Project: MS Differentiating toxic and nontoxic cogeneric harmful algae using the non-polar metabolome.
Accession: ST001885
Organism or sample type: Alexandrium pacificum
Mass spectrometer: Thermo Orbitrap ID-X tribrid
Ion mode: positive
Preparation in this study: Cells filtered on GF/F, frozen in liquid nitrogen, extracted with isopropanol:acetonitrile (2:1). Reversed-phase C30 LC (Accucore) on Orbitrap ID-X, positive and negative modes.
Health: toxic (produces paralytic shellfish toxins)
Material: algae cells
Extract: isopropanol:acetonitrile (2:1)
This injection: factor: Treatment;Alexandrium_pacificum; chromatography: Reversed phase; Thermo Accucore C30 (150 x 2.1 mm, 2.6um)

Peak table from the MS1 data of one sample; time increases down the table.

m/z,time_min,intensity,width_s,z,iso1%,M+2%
1824.451,6.73,6.6e5,3,1,145,-
885.701,6.73,6.2e5,3,-,-,-
1026.775,6.73,6.1e5,3,-,-,-
638.656,6.73,6.1e5,3,-,-,-
680.703,6.74,3.8e6,3,1,56,10
694.719,6.74,3.2e6,3,1,45,15
936.786,6.74,3.2e6,4,1,62,24
950.802,6.74,2.5e6,4,1,61,25
782.645,6.74,1.3e6,6,1,63,-
1761.404,6.74,1.2e6,3,1,113,49
664.588,6.74,1.2e6,3,1,47,-
1047.818,6.74,7.5e5,4,1,101,-
884.698,6.74,6.7e5,2,-,-,-
812.698,6.75,3.9e6,4,1,42,18
1118.787,6.75,3.3e6,3,1,76,32
1122.785,6.75,6.6e5,3,-,-,-
1022.752,6.75,6.1e5,3,1,64,59
904.703,6.76,4.0e6,13,-,-,-
892.724,6.76,3.8e6,4,1,55,21
962.802,6.76,1.9e6,4,1,65,20
1777.356,6.76,8.2e5,4,1,163,79
1150.886,6.76,7.7e5,4,1,80,-
876.672,6.76,7.4e5,4,-,-,-
1020.738,6.76,6.3e5,3,-,-,-
930.661,6.76,6.0e5,4,1,59,-
864.672,6.76,5.5e5,3,-,-,-
910.693,6.77,3.9e6,2,-,-,-
887.616,6.77,3.5e6,3,1,58,-
903.564,6.77,2.6e6,3,1,52,24
1382.929,6.77,2.6e6,3,1,85,41
976.818,6.77,1.4e6,6,1,97,24
804.672,6.77,1.4e6,7,1,52,-
1004.791,6.77,1.0e6,3,1,71,-
1018.807,6.77,8.0e5,3,-,-,-
1749.295,6.77,5.9e5,3,-,-,-
939.727,6.77,5.5e5,3,-,-,-
828.672,6.77,5.5e5,4,-,-,-
880.724,6.78,1.6e6,4,1,47,77
906.740,6.78,1.5e6,4,1,59,-
924.729,6.78,1.1e6,12,1,70,-
844.645,6.78,1.0e6,4,1,67,-
719.559,6.78,5.6e5,4,-,-,-
880.703,6.79,4.6e6,6,1,74,28
905.707,6.79,3.1e6,12,-,-,-
900.729,6.79,2.9e6,4,1,63,35
933.737,6.79,1.6e6,7,-,-,-
1797.304,6.79,1.5e6,2,1,85,81
943.743,6.79,5.7e5,5,-,-,-
896.677,6.80,3.3e6,3,1,55,25
992.770,6.80,3.1e6,3,1,73,-
959.687,6.80,2.6e6,3,1,47,16
988.818,6.80,2.6e6,3,1,65,15
1847.319,6.80,2.2e6,3,1,107,93
936.707,6.80,1.9e6,4,1,71,-
780.672,6.80,1.6e6,3,1,29,-
740.640,6.80,1.4e6,3,1,41,-
1192.933,6.80,1.3e6,4,1,91,45
988.739,6.80,1.2e6,4,1,69,-
173.448,6.80,1.1e6,13,-,-,-
1282.897,6.80,9.8e5,3,1,82,-
1254.866,6.80,8.2e5,4,1,78,-
970.772,6.80,8.0e5,3,-,-,-
950.781,6.80,7.6e5,7,1,76,-
1823.319,6.80,7.2e5,3,1,151,87
647.459,6.80,7.1e5,4,-,-,-
944.755,6.80,2.7e6,4,1,69,-
974.744,6.80,2.0e6,7,1,62,-
913.632,6.80,1.3e6,4,1,85,-
1014.834,6.80,1.3e6,4,1,74,-
1028.849,6.80,9.6e5,3,1,61,-
508.545,6.80,8.4e5,4,-,-,-
750.559,6.80,8.2e5,13,1,63,-
810.640,6.80,8.0e5,6,1,68,-
764.574,6.80,7.0e5,6,1,60,-
948.707,6.80,6.9e5,3,1,67,-
856.703,6.81,2.2e6,11,1,49,16
915.748,6.81,1.9e6,3,-,-,-
914.746,6.81,1.8e6,2,-,-,-
766.656,6.81,1.2e6,4,1,50,-
1000.796,6.81,1.2e6,7,-,-,-
792.606,6.81,1.2e6,4,1,61,-
822.719,6.81,1.1e6,3,-,-,-
918.583,6.81,1.0e6,4,-,-,-
1232.964,6.81,7.9e5,2,1,64,-
874.714,6.81,7.8e5,4,-,-,-
848.698,6.81,7.1e5,6,1,59,-
787.643,6.81,5.9e5,6,-,-,-
782.630,6.81,5.7e5,3,1,54,-
888.572,6.82,2.0e6,3,-,-,-
926.745,6.82,1.6e6,6,1,57,-
1170.818,6.82,1.5e6,3,1,106,55
1149.758,6.82,1.4e6,3,1,89,26
917.579,6.82,1.1e6,5,-,-,-
977.800,6.82,7.4e5,6,-,-,-
848.734,6.82,6.0e5,7,-,-,-
911.752,6.82,6.0e5,4,-,-,-
884.734,6.83,2.0e6,4,1,61,-
1064.849,6.83,1.6e6,4,1,78,-
911.674,6.83,1.6e6,3,1,61,-
1078.865,6.83,9.3e5,5,1,73,39
955.700,6.83,7.8e5,5,1,75,-
668.583,6.83,5.7e5,3,-,-,-
1044.771,6.84,4.2e6,3,1,68,28
619.527,6.84,2.8e6,3,1,36,-
1216.066,6.84,2.5e6,3,1,82,-
764.640,6.84,1.3e6,3,1,54,-
1006.807,6.84,8.9e5,4,1,83,-
1007.289,6.84,7.5e5,3,1,85,-
1005.716,6.84,6.6e5,7,1,69,-
889.632,6.85,4.6e6,3,1,67,27
994.771,6.85,4.2e6,6,1,56,18
579.535,6.85,1.3e6,3,1,39,-
1211.110,6.85,1.2e6,3,1,83,41
708.614,6.85,1.2e6,4,-,-,-
640.588,6.85,1.1e6,3,1,46,-
957.737,6.85,1.1e6,11,-,-,-
709.617,6.85,9.2e5,3,-,-,-
905.764,6.85,7.3e5,6,-,-,-
1024.854,6.85,7.3e5,3,1,56,-
860.698,6.85,7.2e5,3,-,-,-
786.640,6.85,6.7e5,6,-,-,-
796.646,6.85,5.9e5,3,-,-,-
860.731,6.85,5.8e5,9,1,66,-
934.745,6.86,3.9e6,8,1,73,-
872.677,6.86,3.6e6,3,1,56,24
624.677,6.86,3.2e6,3,1,50,-
638.692,6.86,1.9e6,3,-,-,-
846.661,6.86,1.5e6,6,1,69,-
834.682,6.86,1.4e6,3,1,47,-
766.635,6.86,1.4e6,3,1,52,-
1070.787,6.86,1.3e6,3,1,79,-
1202.808,6.86,1.1e6,3,1,51,-
940.739,6.86,1.0e6,3,-,-,-
976.796,6.86,1.0e6,7,-,-,-
1027.779,6.86,9.2e5,6,1,46,-
770.687,6.86,6.5e5,2,-,-,-
796.703,6.86,5.8e5,4,-,-,-
1802.338,6.87,2.4e6,3,1,58,-
1148.801,6.87,1.9e6,4,1,57,23
650.692,6.87,7.2e5,2,-,-,-
1070.838,6.87,6.4e5,5,-,-,-
372.319,6.87,5.8e5,8,-,-,-
911.753,6.87,5.7e5,6,-,-,-
1127.740,6.87,5.5e5,4,1,51,-
758.630,6.88,2.8e6,4,1,64,-
1851.350,6.88,2.0e6,3,1,111,76
956.734,6.88,1.7e6,9,-,-,-
870.740,6.88,1.6e6,4,1,80,34
990.755,6.88,1.6e6,3,1,72,-
1801.334,6.88,1.3e6,2,-,-,-
861.679,6.88,1.1e6,2,-,-,-
1001.800,6.88,7.4e5,7,-,-,-
830.666,6.88,5.8e5,3,1,81,-
570.546,6.89,3.9e6,3,1,27,-
640.624,6.89,3.5e6,3,1,33,-
654.640,6.89,1.4e6,4,-,-,-
784.645,6.89,1.2e6,4,1,65,-
1026.776,6.89,1.2e6,6,-,-,-
1146.818,6.89,1.1e6,3,-,-,-
1749.304,6.89,1.1e6,2,1,163,95
656.582,6.89,8.6e5,4,1,52,-
1178.865,6.89,8.6e5,3,1,77,-
993.774,6.89,7.3e5,2,-,-,-
563.587,6.89,6.4e5,6,-,-,-
1308.913,6.89,6.2e5,6,1,68,-
882.719,6.90,4.5e6,6,1,72,-
850.713,6.90,3.7e6,3,1,49,14
820.646,6.90,3.4e6,3,1,58,15
553.519,6.90,2.0e6,3,1,44,-
946.692,6.90,1.5e6,3,1,81,-
876.729,6.90,1.3e6,3,1,73,-
952.796,6.90,1.1e6,4,1,60,-
928.739,6.90,9.8e5,4,-,-,-
598.577,6.90,7.4e5,3,-,-,-
826.714,6.90,6.1e5,5,1,60,-
830.687,6.91,3.3e6,7,1,58,-
837.600,6.91,3.0e6,3,1,52,16
908.734,6.91,2.1e6,15,1,84,-
808.645,6.91,1.2e6,4,1,82,-
812.656,6.91,1.0e6,4,1,80,-
900.766,6.91,7.3e5,7,1,56,-
966.812,6.91,6.1e5,6,-,-,-
914.781,6.91,5.9e5,4,-,-,-
1002.812,6.92,1.7e6,6,1,75,38
890.687,6.92,1.5e6,3,1,65,-
960.764,6.92,1.2e6,4,1,89,-
1010.781,6.92,9.8e5,7,-,-,-
953.764,6.92,8.4e5,4,-,-,-
1166.866,6.92,6.0e5,3,1,84,-
913.700,6.92,1.4e6,5,-,-,-
1016.828,6.92,9.2e5,6,1,76,41
933.795,6.92,5.9e5,3,-,-,-
938.693,6.93,1.6e6,4,-,-,-
835.642,6.93,9.1e5,3,1,45,-
1014.755,6.93,6.7e5,3,1,82,-
744.593,6.94,4.5e6,4,1,51,19
900.729,6.94,2.2e6,7,1,56,-
915.648,6.94,1.7e6,4,1,68,-
834.719,6.94,1.6e6,4,1,56,-
860.733,6.94,8.8e5,5,-,-,-
